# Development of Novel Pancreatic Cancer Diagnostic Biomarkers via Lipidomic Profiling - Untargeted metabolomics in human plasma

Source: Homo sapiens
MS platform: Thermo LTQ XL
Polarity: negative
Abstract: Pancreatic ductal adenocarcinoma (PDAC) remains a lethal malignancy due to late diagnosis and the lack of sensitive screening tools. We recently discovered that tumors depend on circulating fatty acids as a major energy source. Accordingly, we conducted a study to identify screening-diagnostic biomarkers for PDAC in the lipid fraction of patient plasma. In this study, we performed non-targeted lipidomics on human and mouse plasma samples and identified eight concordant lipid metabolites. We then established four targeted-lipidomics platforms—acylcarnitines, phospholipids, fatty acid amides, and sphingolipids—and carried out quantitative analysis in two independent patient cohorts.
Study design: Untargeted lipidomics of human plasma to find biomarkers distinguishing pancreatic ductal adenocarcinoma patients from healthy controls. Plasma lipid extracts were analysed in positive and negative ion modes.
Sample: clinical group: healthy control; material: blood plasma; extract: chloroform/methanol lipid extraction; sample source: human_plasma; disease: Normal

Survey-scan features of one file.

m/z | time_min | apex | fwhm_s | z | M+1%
91.004 | 0.15 | 4.4e5 | 5 | - | -
89.024 | 0.65 | 8.2e4 | 5 | - | -
306.918 | 0.67 | 5.1e4 | 10 | - | -
91.004 | 0.85 | 3.2e5 | 2 | - | -
89.024 | 0.85 | 6.9e4 | 12 | - | -
162.839 | 1.05 | 5.7e5 | 3 | - | -
94.925 | 1.09 | 1.2e6 | 7 | - | -
152.883 | 1.09 | 1.2e6 | 4 | - | -
150.886 | 1.09 | 1.2e6 | 4 | - | -
92.928 | 1.09 | 1.0e6 | 9 | - | -
268.800 | 1.09 | 9.1e5 | 4 | - | -
210.841 | 1.09 | 6.6e5 | 4 | - | -
270.797 | 1.09 | 5.7e5 | 4 | - | -
266.803 | 1.09 | 5.6e5 | 4 | - | -
208.845 | 1.09 | 5.3e5 | 4 | - | -
154.881 | 1.09 | 3.6e5 | 4 | - | -
212.838 | 1.09 | 3.4e5 | 3 | - | -
96.922 | 1.09 | 2.2e5 | 2 | - | -
215.032 | 1.10 | 3.2e6 | 9 | - | -
217.029 | 1.10 | 1.0e6 | 10 | - | -
160.915 | 1.12 | 3.8e5 | 7 | - | -
218.873 | 1.14 | 3.2e5 | 7 | - | -
179.056 | 1.15 | 1.5e6 | 11 | - | -
225.060 | 1.15 | 1.4e6 | 10 | - | -
220.870 | 1.15 | 3.0e5 | 7 | - | -
162.912 | 1.15 | 2.6e5 | 6 | - | -
278.829 | 1.15 | 2.4e5 | 4 | - | -
228.902 | 1.17 | 3.5e5 | 12 | - | -
230.899 | 1.17 | 2.5e5 | 8 | - | -
102.957 | 1.19 | 1.6e6 | 12 | - | -
104.954 | 1.19 | 5.4e5 | 12 | - | -
170.944 | 1.20 | 4.4e5 | 10 | - | -
296.889 | 1.20 | 2.0e5 | 7 | - | -
209.066 | 1.23 | 1.6e5 | 3 | - | -
112.985 | 1.23 | 2.5e6 | 9 | - | -
180.972 | 1.23 | 5.5e5 | 7 | - | -
238.931 | 1.23 | 4.9e5 | 9 | - | -
248.959 | 1.23 | 4.4e5 | 6 | - | -
306.918 | 1.23 | 2.3e5 | 5 | - | -
91.004 | 1.29 | 4.3e5 | 11 | - | -
157.011 | 1.29 | 3.1e5 | 7 | - | -
89.024 | 1.29 | 3.1e5 | 11 | - | -
160.915 | 1.29 | 2.1e5 | 4 | - | -
269.086 | 1.30 | 3.7e5 | 13 | - | -
146.983 | 1.30 | 2.6e5 | 4 | - | -
420.249 | 1.30 | 1.8e5 | 3 | - | -
167.021 | 1.32 | 2.7e5 | 7 | - | -
210.841 | 1.32 | 1.9e5 | 17 | - | -
152.883 | 1.33 | 2.9e5 | 22 | - | -
268.800 | 1.33 | 2.2e5 | 16 | - | -
208.844 | 1.33 | 1.4e5 | 12 | - | -
150.886 | 1.34 | 2.9e5 | 22 | - | -
266.803 | 1.34 | 1.3e5 | 3 | - | -
367.157 | 1.38 | 7.6e5 | 3 | - | -
129.055 | 1.38 | 5.1e5 | 6 | - | -
195.810 | 1.43 | 3.3e5 | 34 | - | -
164.836 | 1.43 | 2.6e5 | 38 | - | -
369.172 | 1.45 | 4.6e5 | 10 | - | -
197.807 | 1.63 | 4.3e5 | 34 | - | -
410.220 | 1.78 | 2.5e6 | 13 | 1 | 23
160.842 | 1.78 | 8.5e5 | 37 | - | -
374.243 | 1.78 | 3.4e5 | 8 | - | -
199.804 | 1.78 | 2.0e5 | 35 | - | -
420.249 | 1.79 | 2.7e6 | 8 | 1 | 23
162.839 | 1.79 | 7.9e5 | 37 | - | -
343.993 | 1.79 | 1.4e5 | 73 | - | -
239.092 | 1.81 | 1.5e5 | 6 | - | -
369.172 | 1.92 | 9.1e4 | 12 | - | -
150.886 | 1.93 | 1.4e5 | 23 | - | -
221.841 | 1.96 | 7.8e4 | 5 | - | -
255.821 | 1.97 | 1.2e5 | 13 | - | -
164.907 | 1.97 | 1.2e5 | 8 | - | -
257.818 | 1.97 | 1.1e5 | 13 | - | -
219.844 | 1.97 | 1.1e5 | 12 | - | -
164.927 | 2.06 | 1.3e5 | 44 | - | -
293.174 | 2.07 | 5.1e5 | 8 | 1 | 17
329.151 | 2.07 | 1.5e5 | 8 | - | -
191.107 | 2.09 | 2.3e5 | 8 | - | -
160.915 | 2.16 | 8.9e4 | 27 | - | -
369.172 | 2.16 | 6.9e4 | 8 | - | -
426.215 | 2.23 | 1.4e5 | 9 | - | -
390.238 | 2.24 | 2.0e5 | 8 | - | -
89.024 | 2.26 | 6.3e4 | 9 | - | -
212.978 | 2.34 | 2.2e5 | 110 | - | -
232.914 | 2.34 | 6.1e4 | 32 | - | -
296.889 | 2.34 | 5.7e4 | 11 | - | -
168.989 | 2.34 | 1.2e5 | 125 | - | -
228.902 | 2.34 | 1.0e5 | 57 | - | -
230.899 | 2.34 | 5.9e4 | 28 | - | -
91.004 | 2.46 | 2.2e5 | 4 | - | -
104.954 | 2.46 | 2.1e5 | 78 | - | -
154.974 | 2.46 | 6.5e4 | 53 | - | -
267.123 | 2.48 | 9.0e4 | 5 | - | -
448.304 | 2.52 | 5.8e4 | 4 | - | -
89.024 | 2.55 | 6.1e4 | 3 | - | -
91.004 | 2.56 | 2.6e5 | 4 | - | -
238.931 | 2.56 | 1.8e5 | 59 | - | -
170.944 | 2.56 | 1.4e5 | 69 | - | -
296.889 | 2.56 | 5.6e4 | 7 | - | -
481.278 | 2.59 | 1.7e5 | 7 | - | -
240.928 | 2.62 | 5.2e4 | 31 | - | -
265.147 | 2.63 | 9.2e4 | 10 | - | -
174.955 | 2.72 | 1.7e5 | 70 | - | -
233.154 | 2.72 | 9.5e4 | 7 | - | -
296.889 | 2.72 | 5.1e4 | 12 | - | -
112.985 | 2.86 | 1.2e6 | 50 | - | -
242.942 | 2.86 | 8.5e4 | 54 | - | -
306.918 | 2.86 | 8.1e4 | 48 | - | -
321.173 | 2.93 | 7.3e4 | 6 | - | -
311.167 | 2.95 | 1.7e5 | 14 | - | -
391.295 | 3.13 | 4.0e6 | 7 | 1 | 26
427.271 | 3.13 | 6.1e5 | 6 | 1 | 25
459.282 | 3.13 | 3.0e5 | 7 | 1 | 26
449.253 | 3.13 | 1.4e5 | 9 | - | -
325.183 | 3.23 | 2.1e5 | 11 | - | -
170.944 | 3.23 | 8.2e4 | 22 | - | -
293.178 | 3.23 | 7.8e4 | 6 | - | -
475.304 | 3.23 | 5.5e4 | 3 | - | -
104.954 | 3.24 | 9.1e4 | 20 | - | -
250.144 | 3.27 | 6.9e5 | 6 | 1 | 14
343.226 | 3.31 | 4.9e4 | 11 | - | -
248.959 | 3.34 | 2.9e5 | 35 | - | -
180.972 | 3.34 | 2.6e5 | 83 | - | -
316.946 | 3.34 | 1.3e5 | 33 | - | -
306.918 | 3.34 | 7.5e4 | 22 | - | -
242.943 | 3.34 | 6.6e4 | 24 | - | -
384.933 | 3.34 | 5.5e4 | 23 | - | -
323.170 | 3.37 | 2.8e5 | 5 | - | -
313.141 | 3.37 | 1.5e5 | 5 | - | -
277.165 | 3.37 | 8.0e4 | 5 | - | -
315.139 | 3.37 | 6.3e4 | 4 | - | -
339.198 | 3.42 | 2.1e5 | 9 | 1 | 19
321.210 | 3.43 | 6.4e4 | 6 | - | -
485.281 | 3.50 | 4.8e4 | 16 | - | -
586.312 | 3.57 | 1.8e5 | 5 | 1 | 35
512.297 | 3.57 | 1.6e5 | 5 | 1 | 25
562.312 | 3.60 | 4.4e4 | 4 | - | -
319.226 | 3.62 | 7.0e4 | 5 | - | -
473.281 | 3.68 | 9.1e5 | 5 | 1 | 31
538.313 | 3.69 | 3.6e5 | 6 | 1 | 25
378.240 | 3.69 | 9.7e4 | 5 | - | -
299.258 | 3.72 | 6.1e4 | 5 | - | -
157.011 | 3.72 | 4.0e4 | 21 | - | -
475.299 | 3.74 | 6.3e4 | 3 | - | -
249.148 | 3.77 | 9.7e4 | 3 | - | -
612.328 | 3.81 | 2.1e5 | 4 | 1 | 33
349.240 | 3.81 | 1.3e5 | 5 | - | -
588.327 | 3.83 | 4.5e5 | 5 | 1 | 29
524.276 | 3.83 | 2.2e5 | 4 | 1 | 30
526.312 | 3.83 | 6.3e4 | 4 | - | -
500.275 | 3.85 | 1.7e5 | 5 | 1 | 28
564.328 | 3.87 | 1.9e6 | 5 | 1 | 30
554.300 | 3.87 | 8.0e4 | 6 | - | -
218.971 | 3.87 | 4.1e4 | 10 | - | -
476.276 | 3.89 | 2.8e5 | 5 | 1 | 25
632.315 | 3.89 | 6.7e4 | 5 | - | -
489.315 | 3.91 | 9.1e4 | 5 | - | -
346.176 | 3.93 | 4.7e4 | 3 | - | -
552.328 | 3.93 | 2.9e4 | 3 | - | -
608.315 | 3.95 | 7.4e4 | 10 | 1 | 30
379.232 | 3.96 | 7.0e4 | 4 | - | -
614.343 | 3.96 | 3.0e4 | 3 | - | -
180.972 | 3.98 | 9.9e4 | 8 | - | -
316.946 | 3.98 | 4.8e4 | 5 | - | -
102.957 | 3.98 | 4.3e4 | 6 | - | -
157.011 | 3.98 | 4.0e4 | 8 | - | -
174.955 | 3.98 | 2.1e4 | 3 | - | -
248.959 | 3.99 | 1.2e5 | 7 | - | -
590.343 | 4.02 | 9.2e4 | 5 | - | -
566.343 | 4.03 | 1.3e5 | 4 | 1 | 31
271.227 | 4.04 | 5.0e4 | 4 | - | -
540.328 | 4.08 | 3.9e6 | 7 | 1 | 28
154.974 | 4.08 | 6.8e4 | 10 | - | -
480.307 | 4.08 | 6.1e4 | 6 | - | -
102.976 | 4.08 | 4.4e4 | 3 | - | -
128.975 | 4.08 | 4.1e4 | 4 | - | -
452.276 | 4.10 | 2.9e5 | 5 | 1 | 22
530.299 | 4.10 | 1.0e5 | 8 | 1 | 29
172.966 | 4.12 | 2.8e4 | 9 | - | -
339.231 | 4.14 | 9.2e4 | 4 | - | -
218.971 | 4.15 | 4.6e4 | 11 | - | -
566.343 | 4.16 | 1.5e6 | 5 | 1 | 30
297.242 | 4.16 | 8.4e4 | 4 | - | -
556.315 | 4.16 | 6.6e4 | 5 | - | -
478.292 | 4.17 | 1.4e5 | 5 | 1 | 27
301.216 | 4.20 | 1.1e5 | 5 | - | -
634.331 | 4.20 | 6.5e4 | 6 | - | -
313.237 | 4.20 | 4.7e4 | 4 | - | -
271.227 | 4.22 | 5.5e5 | 5 | 1 | 17
339.214 | 4.22 | 1.1e5 | 4 | - | -
277.216 | 4.25 | 4.8e4 | 3 | - | -
524.333 | 4.27 | 1.4e5 | 6 | 1 | 25
436.281 | 4.27 | 1.3e5 | 4 | - | -
465.339 | 4.28 | 6.9e4 | 8 | - | -
157.011 | 4.29 | 4.1e4 | 12 | - | -
495.313 | 4.31 | 4.4e4 | 4 | - | -
554.344 | 4.32 | 1.2e5 | 6 | 1 | 30
297.242 | 4.32 | 5.2e4 | 4 | - | -
112.985 | 4.35 | 1.0e6 | 20 | - | -
248.959 | 4.35 | 2.7e5 | 18 | - | -
180.972 | 4.35 | 2.1e5 | 18 | - | -
316.946 | 4.35 | 1.3e5 | 11 | - | -
462.297 | 4.35 | 6.0e4 | 3 | - | -
238.930 | 4.35 | 3.3e4 | 8 | - | -
526.349 | 4.36 | 1.3e5 | 5 | - | -
102.957 | 4.36 | 6.1e4 | 15 | - | -
479.354 | 4.37 | 1.0e5 | 10 | - | -
327.232 | 4.39 | 1.3e6 | 4 | 1 | 24
363.208 | 4.39 | 5.5e4 | 3 | - | -
395.218 | 4.40 | 1.8e5 | 4 | - | -
745.607 | 4.40 | 1.0e5 | 9 | 1 | 49
283.242 | 4.40 | 7.6e4 | 3 | - | -
735.578 | 4.40 | 5.6e4 | 7 | - | -
509.328 | 4.42 | 7.5e4 | 4 | - | -
552.364 | 4.44 | 4.2e4 | 3 | - | -
303.232 | 4.48 | 2.5e5 | 5 | - | -
533.290 | 4.48 | 7.1e4 | 2 | - | -
659.546 | 4.48 | 6.4e4 | 6 | - | -
349.261 | 4.49 | 1.7e5 | 2 | - | -
465.302 | 4.50 | 1.8e6 | 5 | 1 | 30
359.290 | 4.50 | 1.4e5 | 4 | - | -
493.370 | 4.50 | 1.1e5 | 4 | - | -
669.576 | 4.50 | 9.0e4 | 10 | - | -
396.216 | 4.51 | 8.7e4 | 3 | - | -
299.258 | 4.52 | 1.4e5 | 3 | - | -
445.330 | 4.52 | 1.1e5 | 4 | - | -
279.232 | 4.53 | 4.7e5 | 4 | 1 | 18
389.207 | 4.53 | 1.6e5 | 4 | - | -
568.359 | 4.54 | 8.8e5 | 6 | 1 | 28
480.307 | 4.54 | 4.2e5 | 4 | 1 | 23
363.208 | 4.54 | 2.8e5 | 3 | - | -
329.247 | 4.55 | 1.4e5 | 3 | - | -
453.205 | 4.55 | 1.0e5 | 2 | - | -
558.330 | 4.58 | 4.1e4 | 3 | - | -
479.317 | 4.65 | 5.7e4 | 7 | - | -
157.011 | 4.65 | 3.5e4 | 7 | - | -
313.237 | 4.65 | 3.1e4 | 3 | - | -
507.385 | 4.66 | 3.2e4 | 7 | - | -
102.957 | 4.70 | 5.7e4 | 6 | - | -
367.245 | 4.70 | 3.8e4 | 3 | - | -
299.258 | 4.73 | 2.4e5 | 5 | - | -
327.289 | 4.73 | 2.0e5 | 7 | - | -
464.312 | 4.74 | 2.2e5 | 4 | - | -
297.242 | 4.74 | 1.1e5 | 5 | - | -
580.337 | 4.74 | 7.8e4 | 3 | - | -
441.393 | 4.76 | 2.2e5 | 4 | 1 | 28
365.207 | 4.76 | 1.2e5 | 5 | - | -
384.934 | 4.76 | 9.1e4 | 14 | - | -
473.362 | 4.76 | 4.2e4 | 3 | - | -
255.232 | 4.77 | 1.1e5 | 5 | - | -
339.208 | 4.77 | 6.7e4 | 3 | - | -
521.401 | 4.77 | 5.0e4 | 6 | - | -
493.333 | 4.78 | 1.3e5 | 9 | - | -
447.346 | 4.78 | 4.7e4 | 6 | - | -
331.263 | 4.84 | 8.4e4 | 2 | - | -
112.985 | 4.85 | 2.1e6 | 11 | - | -
281.247 | 4.85 | 8.4e5 | 4 | 1 | 18
391.223 | 4.85 | 1.5e5 | 6 | - | -
365.224 | 4.85 | 1.3e5 | 4 | - | -
327.253 | 4.85 | 1.3e5 | 4 | - | -
343.993 | 4.85 | 1.2e5 | 15 | - | -
421.367 | 4.85 | 7.5e4 | 2 | - | -
139.007 | 4.85 | 6.7e4 | 10 | - | -
449.361 | 4.85 | 5.5e4 | 4 | - | -
403.305 | 4.85 | 5.3e4 | 3 | - | -
248.959 | 4.86 | 5.1e5 | 13 | - | -
180.972 | 4.86 | 4.4e5 | 12 | - | -
316.947 | 4.86 | 2.7e5 | 14 | - | -
297.242 | 4.86 | 1.2e5 | 4 | - | -
425.361 | 4.86 | 6.7e4 | 2 | - | -
349.235 | 4.86 | 5.9e4 | 4 | - | -
344.279 | 4.87 | 1.6e5 | 5 | - | -
397.367 | 4.88 | 1.4e5 | 4 | - | -
334.250 | 4.88 | 1.3e5 | 4 | - | -
393.276 | 4.89 | 8.8e4 | 9 | - | -
293.174 | 4.90 | 3.6e4 | 5 | - | -
404.300 | 4.91 | 5.9e4 | 3 | - | -
387.321 | 4.98 | 1.5e5 | 5 | - | -
377.292 | 4.98 | 1.4e5 | 5 | - | -
379.290 | 4.98 | 4.6e4 | 3 | - | -
299.233 | 5.00 | 6.4e4 | 5 | - | -
238.930 | 5.00 | 4.8e4 | 13 | - | -
346.175 | 5.01 | 1.2e6 | 6 | 1 | 19
564.341 | 5.01 | 7.8e5 | 5 | 1 | 37
102.957 | 5.01 | 7.3e4 | 16 | - | -
857.513 | 5.04 | 3.3e4 | 5 | - | -
465.302 | 5.08 | 2.8e4 | 12 | - | -
409.309 | 5.09 | 5.4e4 | 4 | - | -
833.514 | 5.09 | 2.9e4 | 5 | - | -
411.382 | 5.10 | 3.3e4 | 3 | - | -
658.476 | 5.17 | 2.3e4 | 3 | - | -
139.007 | 5.17 | 1.7e4 | 6 | - | -
157.011 | 5.18 | 4.6e4 | 20 | - | -
430.352 | 5.19 | 4.6e4 | 4 | - | -
818.550 | 5.19 | 4.3e4 | 6 | 1 | 41
154.974 | 5.19 | 4.1e4 | 25 | - | -
218.971 | 5.19 | 2.7e4 | 7 | - | -
172.966 | 5.20 | 1.9e4 | 6 | - | -
491.338 | 5.24 | 8.6e4 | 4 | 1 | 37
866.549 | 5.26 | 2.0e4 | 4 | - | -
283.263 | 5.32 | 2.9e5 | 5 | 1 | 18
393.239 | 5.32 | 1.3e5 | 7 | - | -
329.268 | 5.32 | 6.5e4 | 4 | - | -
591.387 | 5.32 | 2.6e4 | 3 | - | -
367.239 | 5.33 | 2.6e5 | 6 | 1 | 18
370.277 | 5.33 | 7.5e4 | 7 | - | -
293.174 | 5.34 | 6.6e4 | 16 | - | -
835.528 | 5.34 | 2.7e4 | 4 | - | -
353.304 | 5.35 | 1.5e5 | 5 | 1 | 25
309.278 | 5.35 | 6.0e4 | 2 | - | -
457.236 | 5.36 | 6.2e4 | 3 | - | -
393.254 | 5.37 | 7.3e4 | 4 | - | -
282.969 | 5.37 | 4.5e4 | 7 | - | -
192.972 | 5.39 | 5.0e4 | 7 | - | -
419.254 | 5.40 | 4.5e4 | 4 | - | -
172.966 | 5.41 | 3.3e4 | 8 | - | -
885.544 | 5.42 | 2.9e5 | 10 | 1 | 53
218.971 | 5.44 | 5.1e4 | 9 | - | -
145.777 | 5.45 | 2.7e4 | 4 | - | -
861.545 | 5.46 | 6.0e4 | 10 | 1 | 53
129.055 | 5.46 | 3.0e4 | 5 | - | -
139.007 | 5.46 | 5.5e4 | 14 | - | -
157.011 | 5.48 | 4.3e4 | 32 | - | -
115.179 | 5.50 | 2.9e4 | 7 | - | -
327.263 | 5.51 | 1.4e5 | 5 | - | -
102.957 | 5.62 | 3.3e4 | 30 | - | -
118.992 | 5.62 | 1.4e4 | 11 | - | -
115.196 | 5.63 | 1.5e4 | 6 | - | -
172.966 | 5.71 | 1.2e4 | 8 | - | -
293.174 | 5.76 | 2.0e4 | 9 | - | -
129.975 | 5.79 | 1.9e4 | 22 | - | -
381.336 | 5.81 | 1.5e4 | 3 | - | -
170.944 | 5.84 | 1.4e4 | 9 | - | -
113.989 | 5.87 | 1.6e4 | 27 | - | -
306.918 | 5.88 | 1.7e4 | 11 | - | -
180.972 | 5.92 | 1.7e5 | 34 | - | -
316.946 | 5.92 | 1.1e5 | 25 | - | -
248.959 | 5.93 | 2.4e5 | 26 | - | -
729.610 | 5.93 | 4.5e4 | 7 | 1 | 47
384.933 | 5.93 | 4.1e4 | 13 | - | -
238.931 | 5.93 | 2.5e4 | 17 | - | -
709.641 | 5.98 | 1.6e4 | 4 | - | -
719.530 | 6.02 | 1.5e5 | 7 | 1 | 43
787.517 | 6.02 | 2.2e4 | 6 | - | -
653.580 | 6.09 | 5.7e4 | 5 | - | -
162.982 | 6.09 | 2.1e4 | 88 | - | -
172.966 | 6.10 | 1.6e4 | 38 | - | -
128.974 | 6.14 | 1.6e4 | 18 | - | -
745.546 | 6.16 | 1.5e5 | 9 | 1 | 44
813.534 | 6.17 | 2.0e4 | 8 | - | -
554.476 | 6.21 | 1.4e4 | 4 | - | -
238.930 | 6.25 | 1.2e4 | 12 | - | -
248.959 | 6.27 | 1.6e5 | 17 | - | -
316.946 | 6.27 | 7.1e4 | 16 | - | -
384.933 | 6.28 | 2.0e4 | 14 | - | -
113.989 | 6.28 | 1.4e4 | 16 | - | -
129.975 | 6.30 | 1.2e4 | 7 | - | -
906.611 | 6.32 | 1.2e4 | 3 | - | -
580.491 | 6.34 | 1.2e4 | 3 | - | -
733.545 | 6.36 | 6.0e4 | 7 | 1 | 46
774.524 | 6.38 | 1.5e4 | 5 | - | -
800.539 | 6.45 | 3.2e4 | 6 | 1 | 45
824.539 | 6.52 | 8.5e4 | 9 | 1 | 47
154.974 | 6.57 | 7.1e4 | 21 | - | -
110.984 | 6.57 | 3.9e4 | 15 | - | -
128.974 | 6.57 | 2.1e4 | 18 | - | -
248.959 | 6.60 | 3.0e4 | 6 | - | -
850.554 | 6.60 | 8.9e3 | 9 | - | -
826.555 | 6.63 | 2.5e4 | 6 | 1 | 48
118.992 | 6.64 | 1.1e4 | 57 | - | -
815.548 | 6.67 | 1.1e4 | 7 | - | -
737.532 | 6.69 | 5.6e3 | 5 | - | -
747.562 | 6.72 | 2.4e5 | 8 | 1 | 41
850.556 | 6.81 | 6.1e4 | 9 | 1 | 50
128.975 | 6.88 | 6.9e4 | 23 | - | -
102.975 | 6.88 | 5.9e4 | 23 | - | -
250.144 | 6.88 | 1.6e4 | 32 | - | -
773.577 | 6.88 | 1.3e4 | 7 | - | -
776.540 | 6.89 | 1.4e4 | 7 | - | -
115.178 | 6.89 | 6.5e3 | 13 | - | -
826.556 | 6.96 | 7.6e4 | 9 | 1 | 52
582.508 | 6.96 | 1.6e4 | 8 | 1 | 43
852.571 | 7.04 | 6.6e3 | 5 | - | -
802.555 | 7.17 | 9.1e4 | 14 | 1 | 50
746.509 | 7.22 | 1.3e4 | 6 | - | -
829.574 | 7.25 | 2.5e4 | 13 | - | -
139.007 | 7.28 | 8.5e3 | 10 | - | -
810.561 | 7.32 | 1.6e4 | 4 | - | -
852.572 | 7.34 | 1.6e4 | 4 | - | -
218.971 | 7.35 | 1.9e4 | 9 | - | -
192.972 | 7.35 | 1.5e4 | 3 | - | -
172.966 | 7.35 | 1.4e4 | 7 | - | -
722.509 | 7.42 | 2.2e5 | 5 | 1 | 48
495.322 | 7.42 | 1.4e5 | 8 | 1 | 25
140.994 | 7.42 | 1.4e5 | 10 | - | -
469.322 | 7.42 | 1.1e5 | 5 | - | -
828.571 | 7.42 | 5.0e4 | 18 | - | -
772.525 | 7.42 | 2.9e4 | 4 | - | -
748.524 | 7.45 | 2.7e5 | 8 | - | -
750.531 | 7.46 | 3.3e4 | 6 | - | -
